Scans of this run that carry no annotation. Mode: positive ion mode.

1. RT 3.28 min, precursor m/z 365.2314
79.0550 (35.4)
81.0331 (26.0)
81.0718 (23.4)
91.0556 (58.7)
93.0709 (21.2)
95.0497 (11.5)
95.0857 (16.2)
101.0632 (12.8)
105.0424 (10.4)
105.0702 (13.5)
107.0508 (15.3)
109.0651 (9.9)
117.0693 (26.4)
119.0860 (16.7)
129.0708 (14.4)
131.0890 (15.9)
133.0654 (10.4)
138.9875 (24.7)
141.0019 (18.7)
143.0842 (15.1)
157.0005 (9.8)
165.0019 (10.4)
175.0110 (11.5)
182.9885 (10.2)
245.0495 (13.3)
349.1456 (22.5)
363.2184 (18.4)
365.2307 (100.0)

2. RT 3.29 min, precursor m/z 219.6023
74.9551 (24.0)
79.0570 (34.9)
81.0724 (27.0)
90.9496 (100.0)
91.0554 (25.3)
93.0686 (17.4)
100.9696 (38.5)
105.0705 (18.8)
108.9609 (21.1)
112.9690 (16.8)
113.9627 (34.2)
114.9860 (21.4)
118.9761 (20.4)
130.9781 (25.3)
134.9740 (19.1)
138.9855 (42.1)
141.0014 (17.1)
146.9929 (18.4)
148.9898 (28.3)
165.0021 (21.7)
166.9796 (35.9)
167.9718 (20.7)
175.0051 (25.7)
177.0276 (17.4)
182.0067 (17.1)
196.9845 (23.0)
199.0500 (17.4)
217.0531 (16.8)

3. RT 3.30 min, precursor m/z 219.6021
79.0551 (26.1)
81.0694 (34.9)
83.0529 (15.8)
83.0860 (25.0)
90.9479 (100.0)
91.0548 (48.2)
93.0703 (44.1)
100.9709 (24.3)
105.0453 (22.8)
108.9587 (41.9)
112.9687 (21.7)
113.9666 (22.4)
122.9763 (55.5)
128.9632 (21.7)
130.9796 (62.1)
132.9962 (22.1)
138.9829 (65.8)
140.9953 (25.0)
146.9720 (19.5)
148.9925 (28.7)
150.9687 (20.6)
156.9936 (26.1)
165.0048 (34.9)
168.9930 (25.7)
176.9861 (24.6)
180.9536 (16.5)
184.9908 (18.4)
211.0449 (17.3)

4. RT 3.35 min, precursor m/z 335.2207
79.0542 (34.1)
81.0349 (8.4)
81.0705 (12.8)
91.0561 (55.9)
93.0716 (30.2)
95.0861 (13.5)
105.0432 (21.5)
105.0709 (26.2)
107.0483 (6.9)
116.0611 (7.0)
117.0696 (36.6)
119.0867 (9.0)
119.9480 (8.1)
121.0660 (14.7)
128.0619 (19.0)
130.0800 (7.8)
136.0901 (6.6)
141.0686 (6.9)
143.0868 (20.1)
145.0993 (17.2)
146.0733 (8.7)
155.0870 (14.1)
158.0722 (8.3)
173.1010 (9.7)
183.0768 (6.9)
191.1415 (7.3)
294.2443 (11.7)
335.2206 (100.0)

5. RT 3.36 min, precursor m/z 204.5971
77.0388 (20.9)
81.0707 (41.4)
88.9557 (19.3)
90.9485 (100.0)
91.0542 (29.5)
95.0843 (26.6)
106.9666 (20.9)
108.9585 (30.7)
113.9664 (37.7)
119.0881 (20.1)
126.9824 (35.3)
128.9986 (30.3)
130.9791 (24.6)
131.9740 (17.2)
135.0000 (28.7)
138.9862 (57.0)
142.9855 (22.5)
146.9718 (20.9)
148.9873 (18.0)
152.9948 (22.9)
156.9974 (26.2)
164.9823 (27.1)
168.9953 (22.1)
169.0164 (18.8)
172.0082 (22.5)
186.0196 (17.2)
190.0377 (18.0)
197.0298 (16.4)

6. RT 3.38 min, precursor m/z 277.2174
77.0386 (14.5)
79.0547 (100.0)
80.0590 (22.2)
81.0339 (11.9)
81.0709 (55.2)
91.0553 (95.8)
93.0710 (68.2)
94.0748 (28.6)
95.0485 (9.9)
95.0858 (17.5)
105.0439 (39.1)
105.0708 (59.1)
107.0865 (31.1)
109.0653 (14.7)
117.0718 (12.1)
119.0613 (11.1)
119.0874 (45.0)
121.1022 (10.7)
129.0731 (13.7)
131.0872 (13.5)
133.0678 (14.5)
145.1041 (10.3)
150.1047 (10.9)
152.9945 (13.1)
163.1147 (20.6)
199.0144 (10.3)
241.1996 (14.1)
277.2139 (59.9)

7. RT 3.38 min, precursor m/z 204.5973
79.0573 (47.4)
83.0546 (18.5)
90.9494 (100.0)
91.0562 (30.3)
109.9610 (20.4)
112.9697 (37.9)
113.9645 (37.5)
116.9684 (23.2)
117.0736 (21.3)
118.9768 (24.2)
130.9820 (28.4)
136.9904 (19.0)
137.9970 (20.8)
141.0045 (27.0)
141.9991 (21.3)
143.9725 (19.0)
148.9903 (38.9)
150.9946 (22.3)
156.9938 (20.4)
166.9802 (30.8)
167.0014 (34.1)
168.9989 (21.3)
173.0135 (28.4)
186.0144 (18.5)
187.0093 (21.8)
190.9983 (18.5)
193.0031 (24.6)
201.0372 (21.3)

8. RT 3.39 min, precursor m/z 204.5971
81.0709 (44.8)
86.9539 (15.6)
90.9497 (100.0)
91.0561 (13.7)
93.0745 (17.8)
97.9703 (14.1)
98.9561 (20.4)
100.9526 (18.2)
102.9493 (21.5)
105.0489 (23.3)
105.0708 (30.0)
108.9601 (25.2)
111.9789 (17.0)
113.9639 (27.0)
114.9661 (15.2)
116.0562 (14.4)
123.0198 (19.3)
130.9827 (31.5)
131.9748 (18.5)
138.9878 (31.9)
142.9845 (18.2)
144.9571 (14.1)
148.9911 (26.3)
153.0762 (14.1)
158.9758 (14.1)
160.9943 (37.8)
166.9797 (41.1)
171.0113 (21.1)

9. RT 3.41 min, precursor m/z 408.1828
79.0555 (38.8)
81.0709 (33.8)
90.9491 (65.9)
91.0556 (55.1)
93.0709 (31.9)
105.0454 (22.6)
108.9595 (24.1)
116.9655 (24.5)
117.0699 (26.0)
134.9892 (23.3)
138.9851 (34.7)
142.9808 (24.1)
144.9946 (22.2)
148.9916 (30.9)
151.9906 (24.7)
156.9946 (53.2)
159.0088 (23.9)
160.9937 (39.4)
165.0000 (31.2)
171.0096 (35.3)
175.0042 (28.5)
179.0153 (37.5)
187.0057 (32.2)
195.0158 (22.4)
245.0469 (100.0)
283.0654 (30.0)
349.1468 (25.3)
367.1628 (50.8)

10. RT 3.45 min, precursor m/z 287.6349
79.0549 (19.7)
81.0720 (57.9)
86.0969 (79.0)
91.0544 (14.9)
93.0700 (11.7)
95.0503 (9.0)
95.0877 (16.2)
98.9853 (26.1)
104.1071 (18.2)
119.0857 (14.8)
125.0009 (39.1)
146.9774 (18.8)
164.9854 (8.9)
170.9153 (32.2)
184.0736 (42.4)
188.9268 (79.5)
196.9318 (54.1)
206.9332 (31.5)
210.9351 (8.6)
214.9407 (100.0)
226.9423 (8.6)
229.9908 (12.4)
232.9484 (10.4)
237.9967 (30.0)
240.1041 (38.3)
252.9569 (22.0)
256.0062 (82.5)
274.0163 (11.3)

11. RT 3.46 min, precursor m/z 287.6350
79.0559 (28.7)
81.0708 (39.9)
86.0967 (35.5)
90.9484 (7.8)
91.0551 (20.5)
93.0721 (9.0)
95.0862 (19.9)
98.9829 (7.9)
102.0909 (9.7)
104.1091 (18.5)
105.0470 (14.5)
125.0018 (15.6)
164.9871 (6.4)
170.9145 (12.6)
184.0757 (17.4)
188.9248 (41.2)
196.9327 (31.8)
206.9302 (14.4)
212.9432 (13.0)
214.9413 (100.0)
215.9449 (6.8)
232.9533 (17.4)
237.9922 (17.9)
240.1009 (20.7)
252.9582 (13.3)
256.0018 (38.1)
270.9685 (15.1)
274.0161 (21.1)

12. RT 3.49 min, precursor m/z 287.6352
79.0548 (19.7)
81.0685 (35.8)
86.0982 (25.0)
88.9683 (14.1)
91.0555 (12.4)
98.9897 (23.8)
100.9684 (12.0)
104.1085 (15.8)
105.0451 (21.2)
105.0713 (12.0)
121.1040 (18.4)
125.0009 (54.0)
151.0215 (15.4)
163.0136 (15.6)
180.9105 (32.8)
181.0273 (22.3)
184.0746 (19.7)
188.9255 (100.0)
196.9320 (39.6)
204.9393 (14.1)
206.9341 (29.3)
214.9431 (99.8)
221.9974 (17.3)
237.9995 (12.2)
252.9608 (13.7)
256.0027 (91.2)
270.9638 (14.6)
274.0158 (23.8)

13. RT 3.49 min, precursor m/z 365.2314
79.0559 (35.4)
81.0341 (13.7)
81.0719 (35.2)
85.0653 (25.0)
90.9475 (13.7)
91.0555 (26.5)
93.0696 (23.8)
95.0503 (20.6)
95.0874 (41.8)
105.0715 (32.9)
107.0517 (33.3)
125.0028 (15.6)
130.9792 (28.1)
138.9845 (14.6)
144.9962 (14.6)
148.9916 (14.6)
153.0003 (40.6)
156.9963 (25.2)
159.0101 (20.2)
161.0988 (14.1)
162.9745 (15.1)
172.9886 (14.6)
195.0090 (16.4)
209.1118 (21.2)
233.0526 (14.1)
235.1327 (29.3)
363.2175 (100.0)
365.2301 (76.6)

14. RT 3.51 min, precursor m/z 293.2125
79.0551 (21.4)
81.0345 (17.2)
81.0700 (23.3)
86.0965 (4.8)
91.0550 (10.7)
93.0707 (10.0)
95.0489 (12.5)
95.0866 (9.8)
105.0456 (15.8)
105.0717 (12.1)
107.0505 (23.9)
108.0570 (8.3)
109.0660 (4.6)
117.0694 (7.6)
119.0871 (7.3)
121.0670 (28.4)
131.0878 (7.0)
151.1150 (12.0)
165.1290 (10.0)
170.9179 (6.4)
177.1258 (8.3)
188.9249 (8.0)
196.9282 (5.1)
214.9378 (9.7)
232.9522 (5.6)
256.0023 (7.0)
275.2019 (5.0)
293.2123 (100.0)

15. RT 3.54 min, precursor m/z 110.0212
78.0028 (10.3)
86.0075 (18.6)
87.0049 (100.0)
95.0118 (8.3)
96.0106 (39.2)
97.0122 (9.1)
98.9519 (4.0)
99.0654 (3.5)
99.9486 (9.1)
105.0153 (4.5)
106.0214 (7.5)

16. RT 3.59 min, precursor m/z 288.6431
79.0546 (26.0)
81.0710 (17.3)
86.0970 (37.4)
90.9509 (9.5)
93.0704 (11.8)
95.0847 (8.6)
98.9862 (8.7)
100.9703 (8.5)
104.1076 (25.4)
105.0450 (11.9)
124.9967 (9.1)
146.9754 (9.0)
162.8991 (16.1)
165.0009 (9.8)
170.9144 (22.0)
184.0740 (33.5)
188.9252 (78.4)
196.9316 (18.7)
206.9344 (24.6)
214.9413 (100.0)
232.9520 (14.6)
237.9931 (15.1)
240.1048 (12.4)
252.9538 (8.7)
254.0112 (10.1)
256.0056 (50.6)
270.9679 (16.2)
274.0159 (22.0)

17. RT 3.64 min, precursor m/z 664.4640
86.0974 (41.7)
89.0613 (100.0)
107.0861 (22.4)
118.0796 (25.2)
119.0862 (25.7)
121.0663 (54.6)
125.0003 (22.0)
133.0883 (34.1)
138.9857 (30.2)
141.0018 (22.5)
144.9978 (26.7)
149.0976 (25.6)
165.0917 (23.4)
184.0754 (47.4)
189.0081 (19.9)
227.0365 (26.3)
233.1926 (70.6)
245.0470 (44.3)
277.2189 (99.1)
283.0650 (22.9)
285.0808 (29.7)
301.0783 (21.9)
349.1457 (55.4)
350.1467 (25.8)
351.1620 (23.8)
365.1393 (20.3)
367.1593 (56.4)
664.4634 (73.2)

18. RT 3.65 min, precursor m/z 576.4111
81.0688 (7.5)
86.0979 (40.6)
89.0604 (53.3)
91.0549 (13.2)
93.0719 (20.1)
98.9865 (7.2)
103.0586 (9.0)
104.1105 (8.6)
107.0878 (7.6)
118.0786 (26.0)
119.0846 (11.7)
121.0657 (74.7)
122.0705 (7.3)
124.9997 (32.2)
133.0844 (10.5)
135.0795 (10.4)
147.0822 (23.2)
149.0975 (15.8)
165.0912 (22.7)
177.1169 (11.0)
184.0744 (100.0)
185.0722 (9.7)
217.1714 (6.8)
233.1922 (44.3)
277.2176 (32.2)
321.2424 (8.8)
560.3972 (9.5)
576.4164 (31.4)

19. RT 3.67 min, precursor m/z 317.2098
79.0558 (8.4)
86.0983 (6.1)
91.0581 (12.8)
93.0686 (6.9)
105.0455 (6.9)
105.0690 (12.6)
107.0490 (10.1)
112.9607 (6.9)
116.9856 (6.7)
125.0611 (7.6)
131.0876 (14.5)
135.0822 (7.8)
168.9927 (8.2)
171.0064 (7.8)
171.0880 (9.6)
179.0330 (9.0)
180.9942 (6.3)
188.9244 (8.0)
207.0330 (6.7)
213.1324 (6.1)
214.9398 (12.4)
225.0551 (8.0)
231.0309 (6.5)
243.1021 (6.9)
251.0542 (7.8)
255.9977 (17.6)
270.9716 (7.8)
317.2090 (100.0)

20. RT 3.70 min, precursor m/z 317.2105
79.0572 (16.0)
81.0695 (6.8)
91.0563 (16.6)
92.0604 (7.2)
93.0717 (5.6)
95.0467 (6.2)
95.0864 (8.7)
105.0689 (9.5)
117.0717 (14.0)
119.0858 (10.6)
128.9685 (6.3)
143.0845 (5.7)
165.1299 (8.4)
169.0638 (7.5)
170.9232 (6.3)
195.9058 (7.5)
204.9476 (5.7)
208.8837 (10.4)
214.9384 (10.7)
217.1673 (11.7)
225.0445 (7.2)
234.0405 (6.0)
246.8988 (6.5)
256.0059 (13.5)
257.0058 (11.3)
261.0395 (7.5)
283.2117 (6.3)
317.2074 (100.0)

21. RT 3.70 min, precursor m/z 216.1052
79.0545 (36.4)
81.0690 (39.8)
90.9496 (100.0)
91.0561 (15.2)
95.0511 (23.3)
97.9682 (14.2)
100.9697 (27.1)
108.9581 (25.6)
113.9647 (61.0)
116.9707 (26.6)
118.9772 (14.7)
126.9771 (22.2)
128.9647 (19.1)
131.9767 (25.3)
134.9793 (20.7)
138.9842 (35.9)
141.0013 (16.5)
144.9936 (15.5)
151.9940 (25.1)
153.0004 (15.0)
159.0119 (16.3)
168.9966 (30.0)
171.0133 (33.9)
184.0171 (14.0)
184.9903 (26.9)
185.0264 (14.7)
187.0071 (32.0)
193.0268 (14.0)

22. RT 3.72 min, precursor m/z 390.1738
79.0530 (11.9)
81.0714 (31.2)
90.9504 (12.1)
100.9666 (13.3)
105.0703 (16.0)
115.0550 (13.4)
126.9846 (16.0)
134.9889 (15.6)
138.9848 (38.8)
140.9996 (25.4)
142.9787 (16.0)
146.9912 (18.8)
151.0204 (11.9)
153.0007 (16.7)
155.0150 (16.1)
156.9976 (15.4)
160.9875 (12.8)
165.0005 (35.3)
167.0085 (11.6)
169.0311 (12.0)
171.0108 (15.6)
179.0137 (12.0)
184.9894 (15.1)
188.0097 (11.4)
199.0106 (19.9)
349.1474 (74.5)
367.1583 (100.0)
368.1581 (24.7)

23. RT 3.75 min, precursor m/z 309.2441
79.0549 (51.1)
81.0704 (53.3)
83.0515 (12.3)
83.0876 (26.4)
86.0973 (28.0)
91.0561 (50.9)
93.0708 (64.4)
95.0514 (24.0)
97.0661 (15.9)
104.1101 (13.9)
107.0854 (22.5)
119.0861 (12.8)
121.1021 (16.7)
125.0006 (16.0)
146.9729 (15.2)
170.9142 (48.5)
188.9256 (100.0)
195.9468 (14.9)
196.9317 (23.0)
206.9371 (54.6)
212.9470 (20.4)
213.9596 (53.8)
214.9391 (53.7)
226.9411 (25.6)
232.9545 (14.9)
240.1009 (14.6)
256.0042 (64.2)
274.0133 (13.5)

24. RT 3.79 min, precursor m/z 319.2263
81.0714 (22.7)
91.0553 (54.5)
93.0720 (14.9)
95.0599 (18.6)
95.0874 (30.2)
117.0723 (36.4)
118.9896 (26.9)
119.0851 (30.6)
120.0824 (14.5)
126.9808 (16.1)
128.0691 (14.5)
130.0810 (14.5)
131.9987 (16.5)
149.0196 (17.4)
149.0975 (14.1)
162.9760 (15.7)
167.0480 (15.3)
169.1029 (19.4)
174.0712 (15.7)
196.9307 (14.5)
207.0431 (14.5)
219.1517 (17.8)
239.0866 (15.7)
272.9903 (17.8)
297.1120 (15.3)
305.9897 (14.1)
317.2182 (32.2)
319.2281 (100.0)

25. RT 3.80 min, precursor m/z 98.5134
85.9491 (6.7)
86.0090 (16.1)
87.0063 (100.0)
90.9482 (36.6)
96.0097 (22.0)

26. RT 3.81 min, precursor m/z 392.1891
88.9700 (9.1)
90.9482 (12.4)
91.0526 (8.1)
100.9687 (12.3)
116.9649 (8.8)
130.9794 (7.6)
138.9847 (23.1)
141.0000 (18.0)
142.9800 (9.4)
144.9950 (17.2)
147.0114 (7.4)
148.9908 (14.5)
153.0013 (10.1)
156.9947 (19.2)
159.0087 (7.9)
160.9894 (13.5)
163.0075 (10.7)
165.0009 (13.6)
167.0092 (10.3)
171.0082 (10.0)
172.9913 (11.5)
180.9952 (8.5)
333.1499 (7.8)
349.1465 (29.3)
351.1634 (23.3)
367.1598 (21.7)
369.1728 (100.0)
370.1744 (8.5)

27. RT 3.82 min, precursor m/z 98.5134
87.0050 (100.0)
89.9426 (6.6)
90.9490 (30.0)
96.0107 (67.1)
97.0103 (6.4)

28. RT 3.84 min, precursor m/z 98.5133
77.0019 (10.7)
87.0050 (100.0)
90.9489 (67.2)
96.0100 (74.9)

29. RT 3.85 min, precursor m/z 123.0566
78.0370 (4.5)
80.0505 (15.4)
81.0704 (10.3)
90.9486 (48.6)
96.0452 (28.6)
98.9481 (6.8)
99.9492 (100.0)
100.9420 (14.2)
108.9571 (10.5)
117.9582 (11.5)
123.0588 (36.4)

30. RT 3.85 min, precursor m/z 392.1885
81.0705 (18.0)
88.9687 (16.8)
90.9498 (29.9)
91.0550 (10.6)
108.9600 (9.7)
116.9650 (10.3)
134.9942 (11.7)
138.9840 (26.1)
140.9961 (17.7)
142.9821 (11.8)
144.9947 (10.4)
156.9942 (15.9)
160.9911 (14.0)
163.0067 (15.9)
165.0007 (15.8)
168.9967 (11.1)
175.0058 (13.1)
180.9975 (10.2)
183.0097 (26.0)
189.0347 (13.7)
192.9981 (13.9)
331.1326 (12.1)
333.1519 (13.4)
349.1448 (35.3)
351.1636 (40.9)
353.1801 (11.1)
367.1635 (23.1)
369.1743 (100.0)

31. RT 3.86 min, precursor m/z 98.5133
78.0000 (28.7)
82.9967 (15.4)
87.0052 (73.8)
89.9671 (15.7)
90.9493 (70.3)
95.0116 (11.2)
95.8840 (6.6)
96.0106 (100.0)

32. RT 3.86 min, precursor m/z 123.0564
78.0345 (7.9)
80.0499 (30.8)
80.9274 (6.3)
90.9491 (69.5)
91.9552 (10.3)
96.0432 (10.3)
98.9543 (6.3)
99.9492 (100.0)
100.9402 (9.4)
106.0276 (12.7)
108.9584 (42.3)
109.9439 (6.6)
113.9651 (20.8)
117.9597 (82.5)
123.0544 (35.6)

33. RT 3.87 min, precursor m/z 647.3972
130.9807 (11.2)
138.9865 (7.4)
141.0003 (11.8)
151.0210 (7.6)
156.9947 (10.8)
157.0197 (6.8)
165.0070 (7.1)
165.0356 (10.3)
171.0117 (8.3)
175.0047 (6.7)
181.0224 (8.2)
184.0753 (8.8)
187.0096 (7.8)
189.0182 (7.5)
201.0211 (7.3)
203.0561 (7.0)
281.0981 (6.7)
348.2238 (6.9)
349.1462 (41.8)
349.2365 (11.4)
350.1496 (9.8)
350.2408 (7.0)
351.1622 (51.6)
352.1684 (10.2)
367.1570 (40.3)
368.1596 (6.8)
369.1732 (100.0)
370.1729 (19.3)

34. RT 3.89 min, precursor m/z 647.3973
104.1089 (8.1)
125.0001 (8.8)
138.9835 (10.6)
141.0000 (10.5)
151.0227 (9.5)
159.0136 (15.8)
160.9904 (10.6)
164.9986 (15.5)
171.0092 (8.5)
184.0739 (28.6)
185.0287 (11.9)
189.0186 (10.0)
195.0154 (8.1)
195.0488 (14.9)
201.0191 (9.1)
201.0386 (10.1)
283.1095 (10.4)
333.1537 (8.3)
349.1454 (37.8)
349.2371 (25.6)
350.1554 (10.2)
351.1602 (63.4)
353.1787 (8.3)
367.1562 (51.3)
368.1575 (12.8)
369.1722 (100.0)
370.1751 (15.0)
371.1876 (18.5)

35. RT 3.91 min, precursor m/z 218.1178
79.0544 (21.8)
81.0691 (13.6)
83.0855 (10.5)
90.9490 (100.0)
91.0558 (9.2)
100.9434 (26.8)
100.9707 (13.2)
105.0455 (10.6)
108.9582 (18.9)
113.9639 (55.6)
116.9871 (18.7)
121.1016 (16.7)
122.1022 (8.4)
126.9777 (9.5)
127.0245 (9.9)
129.0699 (8.6)
130.9798 (23.5)
131.0259 (8.4)
131.9751 (39.5)
132.9955 (12.1)
134.9911 (9.7)
138.9871 (19.3)
146.9975 (9.4)
152.9975 (8.8)
156.9969 (15.1)
167.0032 (12.8)
184.9914 (11.7)
215.0403 (11.2)

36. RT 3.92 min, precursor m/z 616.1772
81.0716 (9.0)
86.0982 (11.6)
87.0463 (8.0)
109.1000 (7.5)
146.0890 (6.9)
184.0748 (23.5)
191.0163 (6.5)
245.9355 (6.5)
290.9265 (6.9)
317.2078 (26.1)
319.2246 (43.6)
320.2357 (7.5)
331.9533 (6.6)
469.1063 (8.6)
482.1249 (9.3)
483.1232 (30.8)
495.1419 (12.4)
496.1621 (16.7)
497.1468 (77.2)
498.1500 (100.0)
499.1555 (36.3)
500.1492 (7.4)
555.1650 (8.4)
557.1663 (88.2)
558.1699 (41.0)
559.1725 (11.0)
614.1851 (18.2)
616.1797 (86.1)

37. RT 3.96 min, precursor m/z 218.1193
81.0711 (19.3)
83.0890 (14.5)
85.0327 (13.0)
90.9489 (100.0)
91.0559 (10.9)
100.9451 (18.1)
101.0118 (11.2)
102.9709 (11.8)
105.0628 (11.2)
108.9581 (29.3)
113.9607 (15.4)
118.9789 (14.8)
121.0689 (12.7)
128.9971 (11.5)
130.9972 (14.8)
131.9738 (38.7)
134.9786 (10.9)
138.9865 (21.8)
141.9978 (11.2)
142.9763 (16.0)
144.9620 (12.1)
148.9919 (20.2)
159.0092 (12.7)
163.0064 (16.0)
166.9634 (21.1)
167.0089 (12.1)
199.9997 (13.6)
215.0010 (11.2)

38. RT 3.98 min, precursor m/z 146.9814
84.0407 (16.7)
113.9631 (18.7)
121.9668 (10.3)
123.9668 (100.0)
128.9492 (13.1)
133.9554 (13.9)

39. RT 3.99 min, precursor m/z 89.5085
75.4957 (27.3)
84.0060 (40.2)
84.5035 (100.0)
85.5920 (8.3)
87.0033 (17.4)
87.0564 (16.7)
87.5047 (26.5)

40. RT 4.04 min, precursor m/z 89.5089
75.4981 (67.2)
77.0807 (37.5)
84.5023 (100.0)
87.0061 (73.4)

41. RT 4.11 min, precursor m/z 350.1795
81.0705 (16.9)
90.9475 (21.9)
91.0552 (14.0)
95.0860 (14.2)
105.0697 (11.9)
108.9588 (13.7)
138.9841 (20.1)
140.9850 (12.8)
141.0002 (14.0)
144.9953 (15.6)
146.9890 (15.0)
148.9919 (25.8)
155.0158 (15.3)
161.0108 (12.9)
164.9988 (46.3)
166.9819 (15.6)
175.0246 (12.5)
178.9797 (13.0)
192.9970 (15.3)
255.0790 (13.9)
305.1185 (15.7)
307.1367 (55.2)
309.1547 (33.3)
323.1333 (15.8)
325.1456 (27.9)
326.1659 (14.3)
327.1637 (100.0)
328.1664 (14.3)

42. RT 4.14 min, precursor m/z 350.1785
90.9504 (49.8)
100.9704 (34.4)
105.0721 (32.6)
108.9588 (24.4)
131.0009 (63.6)
134.9774 (30.6)
141.0021 (39.2)
143.0001 (36.8)
146.9927 (29.6)
151.9940 (26.5)
152.9970 (55.0)
155.0142 (29.9)
156.9965 (30.6)
163.0246 (23.0)
164.9998 (38.1)
166.9990 (29.2)
167.0140 (28.5)
174.9922 (40.2)
179.0501 (44.0)
187.0190 (26.1)
189.0101 (23.4)
193.0351 (22.7)
305.1263 (41.9)
307.1359 (73.2)
308.1386 (34.4)
323.1324 (35.1)
325.1536 (47.4)
327.1625 (100.0)

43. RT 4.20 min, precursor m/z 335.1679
81.0705 (22.2)
90.9495 (19.2)
91.0566 (25.9)
116.9859 (13.9)
131.0009 (23.6)
134.9894 (20.1)
138.9830 (16.2)
140.9863 (23.9)
142.9798 (20.6)
144.9979 (14.6)
149.0068 (19.0)
151.9942 (13.0)
153.0005 (21.9)
165.0007 (43.5)
167.0013 (15.3)
169.0035 (16.3)
171.0026 (15.0)
179.9888 (12.6)
184.9949 (14.8)
187.0031 (13.0)
189.0061 (13.2)
189.0364 (12.0)
199.0074 (13.7)
213.0407 (16.2)
283.1183 (15.4)
333.1563 (33.4)
333.2412 (51.1)
335.1682 (100.0)

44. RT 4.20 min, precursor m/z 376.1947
81.0724 (10.9)
90.9492 (22.1)
91.0569 (11.0)
113.9786 (13.5)
131.9862 (8.1)
138.9859 (38.8)
147.0110 (9.1)
151.0230 (8.7)
151.9917 (16.3)
155.9913 (9.2)
156.9978 (8.1)
165.0003 (10.9)
165.9715 (14.4)
166.0093 (18.6)
179.0144 (14.0)
181.0318 (12.8)
186.0101 (8.7)
192.9961 (10.4)
215.0491 (10.6)
227.0575 (8.2)
255.0696 (13.7)
283.1152 (13.6)
331.1373 (14.9)
333.1507 (46.0)
335.1677 (100.0)
336.1728 (13.7)
351.1636 (25.4)
353.1758 (22.5)

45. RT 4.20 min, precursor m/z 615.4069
116.9638 (7.2)
127.9932 (7.1)
131.9877 (6.7)
146.9749 (6.4)
151.9933 (12.4)
155.0193 (8.4)
157.0153 (6.3)
165.0049 (7.7)
166.0069 (8.2)
184.9869 (8.1)
227.0523 (9.6)
228.0569 (6.3)
255.0713 (15.2)
284.1233 (5.9)
295.1079 (7.1)
331.1407 (8.8)
333.1570 (18.9)
334.1650 (28.4)
335.1684 (100.0)
336.1705 (23.9)
351.1649 (14.0)
353.1779 (20.4)
483.1176 (6.8)
497.1378 (19.7)
498.1492 (37.8)
499.1571 (8.1)
557.1654 (30.9)
558.1697 (5.9)

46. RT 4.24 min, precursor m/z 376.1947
90.9476 (24.1)
91.0535 (27.1)
107.0877 (19.9)
126.9658 (17.3)
131.9907 (27.7)
134.9943 (20.5)
138.9845 (38.7)
140.9990 (31.5)
144.9582 (17.6)
146.9961 (19.3)
151.9948 (32.4)
152.9998 (16.1)
158.0027 (23.8)
160.9911 (18.8)
165.9716 (37.8)
166.0147 (18.5)
180.0189 (18.2)
183.0090 (19.6)
184.9849 (19.9)
186.0176 (19.6)
192.9925 (16.7)
193.0394 (17.3)
201.0349 (24.4)
227.0553 (15.8)
333.1534 (36.0)
335.1652 (100.0)
351.1683 (23.5)
353.1663 (19.3)

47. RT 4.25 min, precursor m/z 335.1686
79.0566 (26.0)
90.9476 (28.4)
91.0559 (31.7)
105.0719 (22.7)
118.9777 (23.8)
129.9725 (21.0)
130.9788 (24.6)
131.0013 (56.0)
134.9934 (22.4)
138.9841 (32.5)
140.9839 (71.6)
142.9768 (20.8)
144.9908 (24.0)
146.9925 (30.3)
148.9897 (26.8)
151.9950 (50.0)
157.0162 (44.0)
164.9937 (22.9)
165.9739 (47.5)
166.0074 (28.1)
167.0033 (24.0)
174.9913 (26.0)
189.0106 (37.4)
196.9990 (27.3)
203.0182 (21.0)
333.1526 (33.6)
333.2396 (36.1)
335.1671 (100.0)

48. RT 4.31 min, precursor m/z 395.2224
90.9510 (37.8)
116.9738 (84.5)
118.9810 (21.1)
128.9870 (22.7)
131.0012 (70.4)
134.9911 (48.3)
141.0009 (25.6)
142.9841 (23.7)
143.0014 (41.9)
144.9951 (32.3)
146.9931 (26.2)
149.0096 (48.7)
151.0190 (22.1)
154.9918 (30.7)
161.0110 (22.1)
165.0052 (38.6)
173.0127 (22.5)
174.9931 (100.0)
175.9993 (23.5)
184.9871 (21.7)
189.0077 (57.3)
307.1415 (29.9)
311.1678 (44.0)
327.1667 (58.1)
328.1686 (23.1)
329.1806 (62.0)
347.1897 (75.4)
348.1906 (21.5)

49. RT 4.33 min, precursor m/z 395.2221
88.9715 (30.4)
90.9464 (19.3)
116.9739 (43.6)
128.9660 (31.6)
128.9867 (34.8)
130.9830 (20.8)
131.0027 (43.6)
131.9739 (24.3)
134.9971 (21.6)
140.9839 (20.2)
141.0027 (26.3)
144.0029 (21.1)
144.9917 (26.0)
149.0093 (21.4)
153.0002 (24.0)
165.0075 (18.1)
174.9908 (76.0)
176.9855 (18.4)
181.0533 (24.3)
189.0047 (56.4)
199.0088 (37.7)
201.0289 (18.7)
203.0226 (20.5)
307.1533 (20.5)
327.1620 (43.0)
328.1802 (18.4)
329.1767 (100.0)
347.1861 (65.5)

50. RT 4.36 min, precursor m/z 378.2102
90.9494 (16.1)
100.9689 (17.5)
112.9757 (17.9)
113.9737 (16.1)
116.9852 (36.3)
131.0009 (23.7)
140.9856 (23.1)
143.0012 (23.9)
144.9959 (21.1)
145.0196 (17.1)
149.0094 (16.9)
153.0019 (13.3)
155.0094 (15.9)
160.9934 (14.5)
164.9999 (14.1)
171.0338 (13.1)
174.9892 (20.1)
185.0097 (23.1)
189.0071 (26.5)
203.0227 (14.1)
213.0383 (19.3)
215.0551 (18.7)
333.1567 (16.7)
335.1688 (57.0)
337.1861 (43.6)
353.1808 (27.5)
355.1959 (100.0)
356.1931 (18.7)

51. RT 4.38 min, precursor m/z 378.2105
90.9474 (23.5)
93.0690 (8.9)
108.9586 (14.7)
116.9853 (20.0)
127.9898 (12.9)
131.0025 (20.5)
132.9588 (11.8)
132.9792 (10.3)
134.9751 (11.1)
134.9953 (14.2)
140.9962 (15.6)
143.0025 (11.0)
144.9939 (13.2)
148.9931 (17.6)
149.9996 (10.6)
150.9746 (14.0)
157.0118 (10.3)
161.0072 (19.7)
165.0011 (17.4)
174.9874 (10.6)
199.0051 (9.4)
201.0350 (18.2)
216.0063 (10.0)
239.0757 (11.6)
335.1715 (33.1)
337.1696 (14.0)
353.1798 (18.7)
355.1956 (100.0)

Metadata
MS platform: maXis
Study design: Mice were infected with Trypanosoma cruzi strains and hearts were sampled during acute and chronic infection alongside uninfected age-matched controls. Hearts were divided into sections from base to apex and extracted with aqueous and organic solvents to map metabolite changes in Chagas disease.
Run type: pooled QC
Project: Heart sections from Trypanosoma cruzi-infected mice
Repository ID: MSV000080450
